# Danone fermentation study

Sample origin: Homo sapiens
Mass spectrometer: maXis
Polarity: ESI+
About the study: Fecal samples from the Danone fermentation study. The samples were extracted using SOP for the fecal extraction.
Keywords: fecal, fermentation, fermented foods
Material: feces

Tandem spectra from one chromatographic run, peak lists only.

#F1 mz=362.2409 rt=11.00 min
90.9774 -- 263
158.9635 -- 307
226.9517 -- 448
227.9549 -- 23
249.2868 -- 14
256.1512 -- 14
360.3588 -- 29
362.2418 -- 999

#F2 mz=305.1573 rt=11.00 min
91.0536 -- 44
211.2242 -- 14
212.2054 -- 21
212.2348 -- 51
213.2391 -- 17
243.1131 -- 17
268.2805 -- 13
278.1665 -- 14
303.1423 -- 35
305.1570 -- 999

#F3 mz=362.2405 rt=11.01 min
90.9779 -- 105
91.0529 -- 9
158.9093 -- 7
158.9638 -- 138
226.9516 -- 211
360.3613 -- 7
362.2405 -- 999

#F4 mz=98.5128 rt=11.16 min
78.0004 -- 68
82.9967 -- 32
86.0069 -- 34
87.0052 -- 999
88.0053 -- 42
88.9323 -- 50
88.9581 -- 42
89.0408 -- 34
90.9486 -- 87
96.0095 -- 859
97.0106 -- 427

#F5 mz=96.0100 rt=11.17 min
86.0098 -- 77
86.9794 -- 101
87.0048 -- 708
90.9475 -- 72
94.0141 -- 77
96.0095 -- 999

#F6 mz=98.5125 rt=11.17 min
77.9985 -- 53
87.0049 -- 621
88.0060 -- 77
90.9472 -- 85
95.0115 -- 30
96.0099 -- 999
97.0103 -- 153

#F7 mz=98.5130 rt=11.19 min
77.0050 -- 44
78.0002 -- 80
87.0053 -- 999
88.0069 -- 48
90.9478 -- 83
96.0108 -- 459
97.0082 -- 38

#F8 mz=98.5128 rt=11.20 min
77.9987 -- 53
86.0053 -- 49
87.0046 -- 999
90.9447 -- 33
95.0120 -- 55
95.9449 -- 31
96.0097 -- 404
97.0096 -- 144

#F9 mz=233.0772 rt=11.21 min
77.0391 -- 88
105.0327 -- 56
149.9409 -- 56
158.9223 -- 72
163.0689 -- 81
169.9648 -- 110
170.8943 -- 85
170.9180 -- 122
188.9250 -- 344
193.9310 -- 222
197.8912 -- 78
204.9416 -- 132
208.9877 -- 69
211.8995 -- 50
211.9390 -- 523
214.9368 -- 60
220.9066 -- 100
222.9566 -- 88
226.9238 -- 75
227.9653 -- 113
229.9335 -- 91
233.0789 -- 999

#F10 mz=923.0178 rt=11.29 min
245.9403 -- 55
246.9237 -- 63
247.9323 -- 214
249.9010 -- 72
250.9155 -- 55
299.9347 -- 69
315.9484 -- 51
319.9412 -- 76
321.9302 -- 250
341.9320 -- 133
431.9443 -- 75
545.9580 -- 91
565.9607 -- 294
655.9765 -- 83
657.9745 -- 88
675.9817 -- 61
677.9248 -- 57
677.9778 -- 381
678.9684 -- 160
789.9881 -- 513
791.0015 -- 63
923.0141 -- 999

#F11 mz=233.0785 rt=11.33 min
77.0424 -- 94
105.0363 -- 237
177.9698 -- 86
188.9270 -- 106
190.9536 -- 68
192.0178 -- 54
193.9303 -- 88
199.0415 -- 63
200.9811 -- 66
203.9904 -- 83
208.9092 -- 66
209.0653 -- 80
209.9475 -- 60
210.9204 -- 60
210.9527 -- 94
211.9426 -- 214
215.0259 -- 251
218.0668 -- 71
221.0643 -- 54
227.9225 -- 71
230.9268 -- 77
233.0798 -- 999

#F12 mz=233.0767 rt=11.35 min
103.9745 -- 66
107.0803 -- 66
150.9761 -- 63
160.9954 -- 87
170.9166 -- 60
172.9480 -- 69
175.9174 -- 94
178.9921 -- 75
185.0233 -- 60
188.9244 -- 121
189.0271 -- 97
193.9455 -- 75
194.9415 -- 69
195.0171 -- 63
209.0654 -- 63
210.9419 -- 63
211.9391 -- 208
215.0225 -- 109
221.8939 -- 103
222.9389 -- 112
227.9630 -- 69
233.0803 -- 999

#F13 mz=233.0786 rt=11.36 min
169.9487 -- 69
170.9191 -- 75
176.9675 -- 75
178.9103 -- 44
188.9266 -- 83
190.9722 -- 63
192.9287 -- 127
193.9285 -- 135
199.1010 -- 50
201.9386 -- 50
202.1491 -- 52
208.9379 -- 127
209.9431 -- 83
211.9439 -- 130
216.9181 -- 63
217.9189 -- 97
218.0746 -- 83
221.9621 -- 63
227.9299 -- 69
233.0758 -- 999

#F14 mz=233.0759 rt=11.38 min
105.0290 -- 881
106.0401 -- 549
133.9735 -- 509
148.9755 -- 451
164.9883 -- 490
170.9105 -- 451
188.9220 -- 588
191.0450 -- 490
192.8936 -- 568
200.0658 -- 705
203.9278 -- 568
205.0048 -- 568
207.9259 -- 745
209.0667 -- 627
210.0174 -- 529
211.9420 -- 999
215.0277 -- 921
215.9320 -- 666
218.0634 -- 646
225.9531 -- 490
227.9550 -- 725
228.9134 -- 666

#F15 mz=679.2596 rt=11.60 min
147.1163 -- 68
149.0531 -- 43
233.0754 -- 39
308.7388 -- 73
328.3205 -- 41
337.1023 -- 531
338.1079 -- 43
365.1348 -- 999
366.1439 -- 189
367.1404 -- 39
439.0597 -- 48
444.8328 -- 39
448.8905 -- 68
471.6948 -- 41
535.7884 -- 50
540.7235 -- 39
548.3975 -- 64
549.8557 -- 41
578.6801 -- 55
596.2122 -- 68
615.1608 -- 71
639.7480 -- 68

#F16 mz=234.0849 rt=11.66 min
83.0203 -- 215
105.0318 -- 291
150.9713 -- 202
152.0858 -- 341
168.9974 -- 303
188.9271 -- 683
193.9046 -- 278
193.9331 -- 316
204.9160 -- 303
204.9509 -- 430
208.9583 -- 266
211.9409 -- 999
215.0220 -- 303
217.0795 -- 240
231.0497 -- 240

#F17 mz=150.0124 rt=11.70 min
77.0389 -- 74
96.0525 -- 87
105.0345 -- 631
106.0115 -- 101
106.0336 -- 101
122.0214 -- 180
135.1027 -- 262
135.1185 -- 170
140.9512 -- 193
150.0146 -- 999

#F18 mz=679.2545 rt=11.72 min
105.0200 -- 55
157.0892 -- 62
215.9029 -- 58
227.8196 -- 69
315.1293 -- 42
337.1067 -- 494
338.1104 -- 104
365.1335 -- 999
366.1357 -- 235
370.7456 -- 40
421.4165 -- 66
435.9171 -- 95
478.7781 -- 47
481.8873 -- 89
576.1913 -- 51
612.6472 -- 49
614.8993 -- 60
619.9103 -- 64
630.7270 -- 44
648.9441 -- 44
650.6655 -- 53
652.7281 -- 42

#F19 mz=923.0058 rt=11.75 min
175.9871 -- 84
236.9625 -- 65
245.9374 -- 63
247.9317 -- 166
250.9133 -- 62
299.9232 -- 60
301.9186 -- 83
321.9279 -- 121
339.9466 -- 78
341.9369 -- 67
433.9361 -- 80
453.9513 -- 90
454.9445 -- 57
543.9608 -- 63
545.9608 -- 116
563.9571 -- 52
565.9643 -- 209
675.9824 -- 99
677.9832 -- 402
789.9921 -- 580
790.9886 -- 148
923.0137 -- 999

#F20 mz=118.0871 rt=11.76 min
93.9592 -- 45
94.9454 -- 226
104.9406 -- 75
112.0062 -- 69
114.1248 -- 104
118.0854 -- 999

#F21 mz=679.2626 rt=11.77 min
105.0263 -- 36
300.9416 -- 69
324.8528 -- 55
329.9292 -- 47
337.0717 -- 61
337.1067 -- 320
338.0913 -- 32
338.1163 -- 37
365.1356 -- 999
366.1335 -- 173
373.9516 -- 45
381.7811 -- 36
475.5227 -- 52
522.7252 -- 36
530.8760 -- 36
533.7479 -- 34
569.9146 -- 36
598.4401 -- 42
632.9752 -- 39
635.5889 -- 32
635.6458 -- 37
653.7758 -- 34

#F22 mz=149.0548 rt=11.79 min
77.0319 -- 66
105.0336 -- 999
111.9791 -- 77
119.0236 -- 80
131.9286 -- 71
134.0956 -- 58
135.0356 -- 60
135.1037 -- 91
136.9858 -- 66

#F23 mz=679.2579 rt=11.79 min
262.1794 -- 31
324.0823 -- 37
337.1038 -- 380
338.0948 -- 39
346.8222 -- 47
365.1368 -- 999
365.2000 -- 59
366.1414 -- 157
367.1398 -- 67
420.9735 -- 55
549.4219 -- 67
553.7576 -- 35
568.6807 -- 41
581.6330 -- 31
583.3666 -- 41
587.4376 -- 35
594.6993 -- 39
599.6964 -- 53
609.7194 -- 47
610.9526 -- 37
612.7557 -- 35

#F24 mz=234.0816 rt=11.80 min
77.0328 -- 242
105.0297 -- 326
134.0099 -- 231
150.9781 -- 252
161.9165 -- 316
162.9694 -- 189
170.9108 -- 294
172.9508 -- 252
180.9053 -- 200
181.1248 -- 263
186.1586 -- 379
188.9241 -- 757
189.9244 -- 231
192.9759 -- 305
198.0215 -- 263
204.9957 -- 252
207.1280 -- 294
207.9446 -- 305
209.9485 -- 210
210.9368 -- 284
211.9406 -- 999
212.8307 -- 400

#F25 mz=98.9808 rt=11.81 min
87.0011 -- 150
89.0024 -- 66
90.9490 -- 127
96.0097 -- 110
98.9846 -- 999

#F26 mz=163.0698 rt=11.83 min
84.9546 -- 107
105.0322 -- 999
106.9339 -- 107
116.9685 -- 97
117.9812 -- 82
119.9652 -- 163
127.0919 -- 102
131.9753 -- 112
133.9710 -- 148
137.9870 -- 87
153.9467 -- 173

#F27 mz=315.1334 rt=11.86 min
105.0318 -- 101
149.0604 -- 999
150.0639 -- 157

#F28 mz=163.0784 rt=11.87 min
77.0356 -- 56
91.0512 -- 81
98.9544 -- 67
101.9607 -- 48
105.0336 -- 546
117.9788 -- 67
122.0961 -- 87
126.9604 -- 45
134.9831 -- 78
138.9874 -- 90
139.0439 -- 106
139.9813 -- 157
153.9577 -- 81
163.0775 -- 999

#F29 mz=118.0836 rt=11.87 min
94.9450 -- 99
118.0861 -- 999

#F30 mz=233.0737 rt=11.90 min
105.0327 -- 999
106.0351 -- 302
138.9812 -- 183
160.9982 -- 183
161.0480 -- 238
177.9237 -- 174
178.9960 -- 284
180.9797 -- 156
185.9680 -- 192
188.8846 -- 238
190.9677 -- 275
210.9184 -- 156
211.9407 -- 247
212.2326 -- 183
212.2590 -- 156
215.0257 -- 284
217.1066 -- 165
218.0696 -- 247

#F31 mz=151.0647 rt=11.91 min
105.0326 -- 96
106.0392 -- 170
110.0101 -- 159
120.0850 -- 210
122.0181 -- 119
134.1070 -- 159
135.0799 -- 136
135.1052 -- 999
136.0983 -- 131
140.9480 -- 108
144.9812 -- 113
151.0640 -- 159

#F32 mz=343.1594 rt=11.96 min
105.0354 -- 472
116.8994 -- 50
154.9447 -- 41
162.9710 -- 37
163.0443 -- 115
163.0749 -- 999
165.0806 -- 50
172.9519 -- 62
182.0345 -- 57
210.0466 -- 89
210.9030 -- 46
257.0919 -- 57
272.8682 -- 85
275.9148 -- 64
290.8743 -- 44
301.0311 -- 44
301.9162 -- 55
322.8910 -- 50
324.8412 -- 39
334.9267 -- 53

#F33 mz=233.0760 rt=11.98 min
105.0349 -- 172
111.1141 -- 26
136.9329 -- 33
170.9183 -- 54
172.8147 -- 32
173.0177 -- 29
180.9984 -- 34
181.9736 -- 43
187.0098 -- 39
191.9387 -- 23
197.0168 -- 34
208.9449 -- 26
209.9488 -- 32
210.9386 -- 33
211.9382 -- 32
218.0532 -- 26
230.9108 -- 45
233.0778 -- 999

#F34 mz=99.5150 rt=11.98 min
87.5067 -- 999
96.0094 -- 874

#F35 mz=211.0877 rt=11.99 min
84.9592 -- 67
89.0623 -- 88
105.0355 -- 171
106.0363 -- 65
107.0865 -- 60
108.9573 -- 57
119.0593 -- 54
147.1142 -- 70
149.0612 -- 999
168.9467 -- 116
170.9204 -- 67
176.9783 -- 52
184.0917 -- 70
186.9285 -- 62
186.9560 -- 41
188.9259 -- 57
193.9279 -- 114
195.1160 -- 57

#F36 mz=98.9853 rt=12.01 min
87.0056 -- 152
88.0057 -- 155
93.9702 -- 54
98.9851 -- 999

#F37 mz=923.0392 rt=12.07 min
246.9210 -- 90
247.9326 -- 169
250.9129 -- 187
256.9708 -- 79
319.9324 -- 153
321.9258 -- 237
339.9343 -- 136
341.9403 -- 165
342.9242 -- 87
391.9709 -- 65
433.9461 -- 110
451.9451 -- 88
453.9469 -- 298
545.9569 -- 139
565.9617 -- 470
675.9791 -- 82
677.8387 -- 93
677.9821 -- 679
678.9609 -- 82
678.9922 -- 119
789.9943 -- 999
790.9911 -- 108

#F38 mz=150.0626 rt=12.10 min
77.0403 -- 125
91.0544 -- 99
95.0471 -- 141
105.0342 -- 796
107.0349 -- 130
107.9517 -- 146
123.9618 -- 156
132.0032 -- 130
134.0933 -- 390
135.1028 -- 333
150.0649 -- 999

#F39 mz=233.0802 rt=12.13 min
105.0331 -- 220
125.9764 -- 51
129.9377 -- 35
132.9796 -- 40
139.0744 -- 40
152.9891 -- 29
163.0818 -- 84
168.9934 -- 35
169.1052 -- 37
176.9966 -- 42
179.0059 -- 48
186.9303 -- 64
192.9413 -- 31
209.9811 -- 51
210.9353 -- 50
214.9491 -- 37
215.0222 -- 84
225.9557 -- 48
227.9663 -- 37
233.0789 -- 999

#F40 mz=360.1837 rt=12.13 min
83.0237 -- 72
105.0295 -- 85
149.0634 -- 82
161.1440 -- 72
163.0743 -- 999
257.9143 -- 143
265.0012 -- 68
278.8746 -- 75
279.8531 -- 75
285.0611 -- 68
285.8452 -- 68
285.9068 -- 82
294.9012 -- 61
309.9435 -- 89
324.3694 -- 78
329.8319 -- 75
336.0626 -- 75
336.7675 -- 65
347.8463 -- 58

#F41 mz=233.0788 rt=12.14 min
105.0359 -- 107
117.9949 -- 58
131.0473 -- 51
165.8959 -- 47
179.0021 -- 68
204.9439 -- 49
209.0162 -- 51
209.0388 -- 47
209.0663 -- 44
210.9312 -- 72
211.9377 -- 44
215.0273 -- 135
217.9328 -- 49
219.0533 -- 68
229.9460 -- 56
233.0804 -- 999

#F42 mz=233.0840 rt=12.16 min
105.0369 -- 999
106.0376 -- 285
160.9876 -- 242
165.0092 -- 271
179.0039 -- 285
182.9655 -- 542
190.9529 -- 371
190.9823 -- 471
197.1144 -- 228
206.9340 -- 314
208.9686 -- 385
210.0159 -- 428
211.9432 -- 371
213.9181 -- 357
215.0270 -- 399
215.9744 -- 485
218.0663 -- 756

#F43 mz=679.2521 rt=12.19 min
185.9843 -- 86
243.0950 -- 39
254.8668 -- 34
291.7320 -- 55
337.1043 -- 373
338.0276 -- 39
338.1085 -- 89
365.1406 -- 999
366.0881 -- 35
366.1274 -- 203
478.7846 -- 34
502.7788 -- 37
516.7787 -- 42
538.0801 -- 34
545.7770 -- 49
545.9413 -- 47
548.8914 -- 32
586.7319 -- 44
592.0302 -- 39
602.2745 -- 37
629.9310 -- 40
635.5203 -- 39

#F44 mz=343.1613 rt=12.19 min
105.0341 -- 186
133.1042 -- 37
149.0585 -- 40
159.0307 -- 41
163.0750 -- 999
164.0772 -- 151
211.8921 -- 40
215.0118 -- 37
216.8942 -- 35
278.0436 -- 63
284.9444 -- 55
322.9659 -- 33
340.9004 -- 32

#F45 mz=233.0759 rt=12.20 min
105.0342 -- 280
154.9465 -- 80
160.9888 -- 53
164.9873 -- 43
167.9487 -- 43
168.9203 -- 45
178.9977 -- 48
193.0009 -- 112
197.0130 -- 59
199.1437 -- 48
210.9365 -- 67
213.9189 -- 48
213.9464 -- 61
218.0768 -- 61
223.0287 -- 53
233.0786 -- 999

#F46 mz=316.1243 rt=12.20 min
105.0332 -- 103
149.0602 -- 999
150.0627 -- 126

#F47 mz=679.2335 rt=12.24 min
254.9674 -- 41
290.8084 -- 50
337.1033 -- 698
338.1103 -- 154
365.1358 -- 999
366.1306 -- 74
367.1430 -- 35
377.0468 -- 48
385.9289 -- 56
427.1022 -- 50
467.0845 -- 58
538.0998 -- 48
540.0248 -- 48
549.9786 -- 48
562.7612 -- 41
568.2825 -- 50
588.7986 -- 37
598.3532 -- 39
609.7725 -- 37
612.2460 -- 37
618.2423 -- 37
625.5617 -- 43

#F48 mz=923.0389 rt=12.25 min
245.9353 -- 126
246.9212 -- 103
247.9317 -- 555
250.9148 -- 221
319.9351 -- 136
321.9357 -- 163
339.9429 -- 171
433.9503 -- 184
451.9631 -- 180
453.9409 -- 175
543.9525 -- 161
545.9646 -- 163
565.9631 -- 316
566.8988 -- 95
655.9804 -- 111
657.9866 -- 111
675.9877 -- 107
677.9206 -- 118
677.9813 -- 999
678.9763 -- 120
789.9892 -- 929
790.9875 -- 281

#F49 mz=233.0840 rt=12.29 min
105.0325 -- 999
144.9546 -- 343
150.9690 -- 343
186.9958 -- 298
208.9768 -- 253
210.9511 -- 239
211.9104 -- 313
211.9410 -- 462
215.0341 -- 745
215.9121 -- 268
216.1442 -- 268
228.0355 -- 566
228.9695 -- 358

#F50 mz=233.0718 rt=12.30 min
95.0494 -- 615
95.0884 -- 461
136.9326 -- 769
150.9684 -- 435
163.0049 -- 564
175.9171 -- 589
179.0027 -- 487
188.0065 -- 615
188.9248 -- 512
194.9962 -- 615
197.0139 -- 435
208.9805 -- 999
215.0232 -- 410
218.0686 -- 743

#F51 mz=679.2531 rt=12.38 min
110.0590 -- 33
337.1059 -- 340
338.0739 -- 35
338.1183 -- 119
363.1736 -- 36
365.1343 -- 999
366.1359 -- 233
367.1406 -- 41
373.2557 -- 36
379.9027 -- 31
389.7727 -- 62
415.6811 -- 35
462.8198 -- 41
467.4724 -- 71
468.8484 -- 33
536.7997 -- 41
537.0661 -- 43
539.8454 -- 48
566.6914 -- 31
574.6050 -- 40

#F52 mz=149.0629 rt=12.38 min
105.0323 -- 221
120.0265 -- 25
123.9645 -- 22
147.0542 -- 27
149.0601 -- 999

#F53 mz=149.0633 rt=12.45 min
105.0324 -- 146
118.9467 -- 16
122.0180 -- 10
132.0041 -- 13
135.1035 -- 32
149.0608 -- 999

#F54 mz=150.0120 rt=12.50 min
77.0314 -- 173
81.0715 -- 105
105.0350 -- 999
106.0368 -- 252
122.0192 -- 126
135.1046 -- 137
150.0114 -- 378

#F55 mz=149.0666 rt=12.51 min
77.0424 -- 125
81.0694 -- 74
105.0342 -- 999
106.0327 -- 91
122.0221 -- 118
127.0003 -- 71
130.0059 -- 71
135.1039 -- 314
146.0251 -- 162

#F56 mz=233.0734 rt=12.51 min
99.0793 -- 481
105.0320 -- 999
112.9859 -- 357
147.9904 -- 464
191.0658 -- 481
194.1924 -- 588
197.0115 -- 731
199.0007 -- 285
213.9285 -- 571
215.0242 -- 588
216.9758 -- 428
217.9409 -- 588
229.9521 -- 464
229.9982 -- 446

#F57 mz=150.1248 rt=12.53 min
80.9945 -- 244
104.9858 -- 215
105.0345 -- 999
106.0360 -- 326
122.9420 -- 148
128.0163 -- 141
132.0049 -- 333
135.1034 -- 688
144.9828 -- 192

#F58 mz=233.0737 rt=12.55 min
105.0319 -- 441
163.0074 -- 294
166.9187 -- 323
178.9999 -- 396
180.0642 -- 279
198.0118 -- 294
200.8429 -- 411
208.9466 -- 455
209.0688 -- 999
209.9725 -- 573
214.9706 -- 793
215.0174 -- 470
215.0660 -- 426
218.0683 -- 632
226.0206 -- 294
228.9668 -- 323
229.9596 -- 235

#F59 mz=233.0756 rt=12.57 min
85.0996 -- 60
100.0468 -- 46
105.0380 -- 102
154.9709 -- 81
160.9873 -- 37
163.0786 -- 58
181.1234 -- 74
188.9192 -- 76
195.9837 -- 39
197.0088 -- 49
201.9736 -- 53
209.0625 -- 72
215.0162 -- 58
233.0768 -- 999

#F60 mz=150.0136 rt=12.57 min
95.0483 -- 438
104.0020 -- 301
105.0342 -- 725
106.0401 -- 274
108.0354 -- 383
108.9635 -- 452
122.0228 -- 821
125.9577 -- 315
126.9992 -- 315
132.0051 -- 999
133.9249 -- 246
135.1029 -- 875
140.9511 -- 410
150.0169 -- 807
